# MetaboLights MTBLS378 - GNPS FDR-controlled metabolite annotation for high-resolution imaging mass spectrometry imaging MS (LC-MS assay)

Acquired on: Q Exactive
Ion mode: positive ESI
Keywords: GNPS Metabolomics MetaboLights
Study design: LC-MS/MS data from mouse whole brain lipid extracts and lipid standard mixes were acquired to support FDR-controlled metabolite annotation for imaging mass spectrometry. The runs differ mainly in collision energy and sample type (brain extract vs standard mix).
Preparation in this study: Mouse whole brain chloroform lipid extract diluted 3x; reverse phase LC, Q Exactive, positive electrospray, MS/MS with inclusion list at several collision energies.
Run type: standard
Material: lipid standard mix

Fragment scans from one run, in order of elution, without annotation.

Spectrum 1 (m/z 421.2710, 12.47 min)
strong (>30%): 421.271 155.010
medium (5-30%): 267.270
weak (<5%): 287.034 203.209 399.278 183.193

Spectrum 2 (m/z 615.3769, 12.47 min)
strong (>30%): 184.074 71.073 555.406 71.077
medium (5-30%): 547.356 104.108 421.301 469.537
weak (<5%): 79.031

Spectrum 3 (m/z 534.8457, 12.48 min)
strong (>30%): 534.847 184.073
medium (5-30%): 69.046 240.148 169.061 517.844 239.140
weak (<5%): 324.971 241.156 278.125 473.513 108.877 531.518 528.333 179.900 141.875

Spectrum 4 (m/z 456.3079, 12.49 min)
strong (>30%): 421.272
medium (5-30%): 70.978 70.974 341.305
weak (<5%): 242.880 242.936

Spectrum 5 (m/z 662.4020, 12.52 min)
strong (>30%): 184.074 644.453
medium (5-30%): 393.342 340.146 72.972

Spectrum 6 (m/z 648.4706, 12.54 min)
strong (>30%): 408.384 603.415 585.402 184.074
weak (<5%): 489.563 307.781 452.468 444.907 386.335 193.773

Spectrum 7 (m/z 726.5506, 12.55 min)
strong (>30%): 726.547
medium (5-30%): 184.073 70.972 649.450 692.484 351.254 529.388 229.144 629.476
weak (<5%): 477.305 545.385 723.743 708.541 423.273 227.128 383.241 643.454 277.215

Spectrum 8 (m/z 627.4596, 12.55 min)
strong (>30%): 627.462 550.411 438.285
medium (5-30%): 184.073 266.139 610.432
weak (<5%): 364.212 308.150 494.350 378.265 618.896 502.802 420.278 177.027 128.099 216.798

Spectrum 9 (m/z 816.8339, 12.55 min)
strong (>30%): 798.557 184.074
medium (5-30%): 780.546 71.025
weak (<5%): 807.517 185.078 104.108 723.712 782.553 566.319 201.867 808.001

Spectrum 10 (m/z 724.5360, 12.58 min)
strong (>30%): 724.537 184.073
medium (5-30%): 561.377 277.217 521.349 627.463 351.254 367.249 706.424 505.352 645.468 293.212 543.367
weak (<5%): 643.457 185.077 227.131 706.533 250.883

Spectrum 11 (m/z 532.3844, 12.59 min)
strong (>30%): 532.377 455.337
medium (5-30%): 343.212 184.073 515.357 71.097 213.076 71.092
weak (<5%): 399.273 390.374 497.349 303.326 407.094 353.172 391.275

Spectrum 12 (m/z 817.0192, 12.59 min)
strong (>30%): 798.557 184.073
medium (5-30%): 780.543 799.565 185.078
weak (<5%): 807.513 566.313 104.108 723.765 689.423 688.425 186.079 782.569 331.824 741.774 567.318 198.905 252.894

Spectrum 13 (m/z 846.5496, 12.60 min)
strong (>30%): 846.552 184.073
medium (5-30%): 828.539 812.544 794.534 810.529
weak (<5%): 660.424 728.449 712.454 740.451 688.422 778.539 837.540 746.463 631.424 104.107 792.515 837.037

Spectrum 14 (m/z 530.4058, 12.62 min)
strong (>30%): 395.280 355.248 453.323 341.197 479.374 513.343 201.149
medium (5-30%): 184.074 383.207 267.123 351.252 439.271 397.257 350.308 185.082 435.703 404.220 240.866

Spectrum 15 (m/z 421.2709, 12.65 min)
strong (>30%): 421.272 155.011
medium (5-30%): 267.269
weak (<5%): 229.964 228.767 234.867 76.006

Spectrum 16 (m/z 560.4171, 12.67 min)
strong (>30%): 560.412 462.353
medium (5-30%): 184.074 542.381
weak (<5%): 211.145 554.016 499.879 448.244 177.027 182.038 201.918 151.836 64.064

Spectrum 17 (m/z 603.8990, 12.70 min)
strong (>30%): 603.900 184.074 408.384
medium (5-30%): 559.387 585.402 586.403 505.470 124.098 81.982 63.009 119.091

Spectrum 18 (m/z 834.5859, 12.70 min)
strong (>30%): 834.579 184.074
medium (5-30%): 816.558 71.060 825.519
weak (<5%): 185.078 71.056 104.108 800.569 810.533 723.703 689.415 788.013 825.011 798.550 345.836 142.144 107.101

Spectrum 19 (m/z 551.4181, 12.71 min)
strong (>30%): 488.350 506.361 408.384
medium (5-30%): 409.387 533.380
weak (<5%): 71.002 390.374 264.273 391.376 184.074

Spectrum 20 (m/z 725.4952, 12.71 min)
strong (>30%): 648.447 184.074 476.302 536.322 71.047
medium (5-30%): 420.237 627.463 707.425 364.175 588.424 522.353 71.044 723.683
weak (<5%): 185.078 609.555 699.443 592.385 339.700

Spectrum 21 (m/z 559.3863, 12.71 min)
strong (>30%): 541.377 184.074
medium (5-30%): 408.385 461.357 390.374 553.678
weak (<5%): 548.014 553.347 547.679 553.008 536.797 396.282 548.360 447.003 349.044 211.125 389.145 178.020

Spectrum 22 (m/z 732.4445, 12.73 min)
strong (>30%): 732.446 184.074 714.435
medium (5-30%): 70.984 698.434 70.988
weak (<5%): 723.651 240.753

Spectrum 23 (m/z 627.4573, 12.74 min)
strong (>30%): 627.463 550.411 438.286
medium (5-30%): 71.089 184.074 610.432 308.149 494.349 326.162
weak (<5%): 364.214 480.295 437.505 194.931 80.950 220.939

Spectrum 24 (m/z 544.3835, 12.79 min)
strong (>30%): 467.337 355.212
medium (5-30%): 527.358 243.086 225.076 544.389 183.065
weak (<5%): 411.274 281.137 184.074 337.202 295.191 526.386 397.222 509.373 453.286

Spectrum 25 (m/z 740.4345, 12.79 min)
strong (>30%): 740.435
medium (5-30%): 184.073 71.032 71.036
weak (<5%): 723.804 509.220 651.935 463.771 302.221 254.095 142.019

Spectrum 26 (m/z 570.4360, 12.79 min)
strong (>30%): 570.439
medium (5-30%): 184.074 269.102
weak (<5%): 381.227 371.230 363.075 291.123 185.973 206.198 207.001 68.033

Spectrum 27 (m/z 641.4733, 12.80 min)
strong (>30%): 452.301 280.154 641.477 564.425
medium (5-30%): 624.451 184.074 340.176 392.282
weak (<5%): 564.346 512.323 258.803

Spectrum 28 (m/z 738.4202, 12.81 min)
strong (>30%): 738.419 184.074
medium (5-30%): 720.408 704.415
weak (<5%): 566.307

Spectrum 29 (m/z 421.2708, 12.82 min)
strong (>30%): 155.010 421.272
medium (5-30%): 345.725 156.884 56.025

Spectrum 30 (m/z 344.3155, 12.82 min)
strong (>30%): 299.258 327.289
medium (5-30%): 250.018 188.231 169.863 132.947 100.887 57.914
